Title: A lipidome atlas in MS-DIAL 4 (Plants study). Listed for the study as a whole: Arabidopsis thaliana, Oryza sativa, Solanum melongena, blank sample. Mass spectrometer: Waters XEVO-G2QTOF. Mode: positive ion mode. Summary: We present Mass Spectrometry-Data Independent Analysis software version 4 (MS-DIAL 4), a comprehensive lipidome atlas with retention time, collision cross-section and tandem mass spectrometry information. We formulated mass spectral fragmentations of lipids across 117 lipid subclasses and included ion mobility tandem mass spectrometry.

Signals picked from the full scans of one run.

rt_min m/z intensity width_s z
6.35 898.6981 4.7e2 14 -
6.39 666.5843 2.3e3 13 -
6.39 907.5196 1.3e3 5 -
6.39 780.5479 1.2e3 23 -
6.39 720.6258 1.0e3 14 -
6.39 177.1646 6.9e2 21 -
6.39 217.1955 6.0e2 12 -
6.39 957.6419 5.1e2 14 -
6.39 757.5481 4.1e2 15 -
6.39 199.1709 3.8e2 12 -
6.41 643.6051 1.5e3 10 1
6.41 670.6115 1.2e3 16 -
6.41 607.5647 1.1e3 10 -
6.41 425.3780 7.6e2 14 -
6.41 780.0371 7.4e2 17 -
6.41 712.4973 7.1e2 34 -
6.41 413.8025 5.6e2 19 -
6.41 663.6083 5.5e2 10 -
6.41 778.5423 4.6e2 30 -
6.41 673.6268 3.8e2 8 -
6.43 553.3651 5.1e2 8 -
6.43 371.3169 4.9e2 29 -
6.45 1056.8064 2.3e3 7 -
6.45 688.4951 5.1e2 22 -
6.48 736.6282 8.2e2 11 -
6.48 603.5766 5.9e2 9 -
6.48 912.7659 5.9e2 10 -
6.48 293.2125 5.8e2 11 -
6.48 111.0918 4.5e2 20 -
6.52 581.4371 2.0e3 9 -
6.52 621.5942 1.5e3 9 -
6.52 279.1593 1.1e3 15 -
6.52 699.5906 1.0e3 10 -
6.52 719.6020 8.2e2 11 -
6.52 737.6394 6.9e2 10 -
6.52 784.5610 6.8e2 13 -
6.52 712.4855 5.9e2 37 -
6.56 647.5900 1.6e3 7 -
6.56 149.0237 1.5e3 24 -
6.56 721.6226 1.4e3 12 -
6.56 311.2218 9.9e2 11 -
6.56 581.4673 7.0e2 21 -
6.58 591.5498 2.7e3 6 -
6.58 678.5828 2.4e3 10 -
6.58 749.6165 2.1e3 14 -
6.58 722.6335 1.6e3 11 1
6.58 565.5534 1.4e3 10 -
6.58 781.6385 1.1e3 12 -
6.58 604.5329 1.1e3 5 -
6.58 167.0325 7.0e2 17 -
6.58 582.4513 6.8e2 4 -
6.58 568.4272 5.4e2 6 -
6.58 572.5384 5.0e2 10 -
6.58 781.5393 3.8e2 7 -
6.59 721.6416 1.3e3 10 -
6.59 588.5086 6.8e2 7 -
6.59 551.4222 5.9e2 42 -
6.59 764.5260 5.2e2 13 -
6.59 899.7361 3.9e2 6 -
6.62 720.6433 1.4e3 8 -
6.62 427.3765 1.2e3 11 -
6.62 773.2656 1.1e3 6 -
6.62 578.5424 7.8e2 8 -
6.62 585.4563 6.3e2 8 -
6.64 573.5223 1.9e3 8 -
6.64 592.5658 1.5e3 9 -
6.64 1095.0127 1.3e3 4 -
6.64 1034.8441 1.0e3 10 -
6.64 121.1225 6.7e2 35 -
6.64 829.7202 6.2e2 14 -
6.64 716.5244 5.4e2 26 -
6.64 907.5362 4.9e2 10 -
6.64 125.1101 3.1e2 10 -
6.65 620.5633 1.5e3 11 -
6.65 756.5534 8.8e2 8 -
6.65 634.5745 8.5e2 8 -
6.65 251.1886 7.7e2 6 -
6.65 1034.8140 7.5e2 18 -
6.65 423.4424 7.0e2 5 -
6.65 419.3170 5.7e2 21 -
6.65 338.3373 5.7e2 16 -
6.65 757.5698 4.2e2 12 -
6.65 778.5226 3.9e2 7 -
6.65 898.7151 3.7e2 6 -
6.65 684.6322 3.0e2 5 -
6.65 639.5626 2.8e2 4 -
6.67 792.6729 8.8e2 3 -
6.67 884.7539 5.8e2 7 -
6.67 1037.7780 4.8e2 6 -
6.67 688.6317 4.3e2 4 -
6.67 1468.9491 2.7e2 5 -
6.68 1033.8382 2.2e3 21 -
6.68 866.7006 1.4e3 7 1
6.68 884.7215 1.4e3 5 1
6.68 940.7913 1.4e3 5 1
6.68 828.7215 9.3e2 21 -
6.68 698.6828 7.1e2 7 -
6.68 791.6636 6.8e2 6 -
6.68 888.7627 6.1e2 20 -
6.68 397.3866 4.6e2 7 -
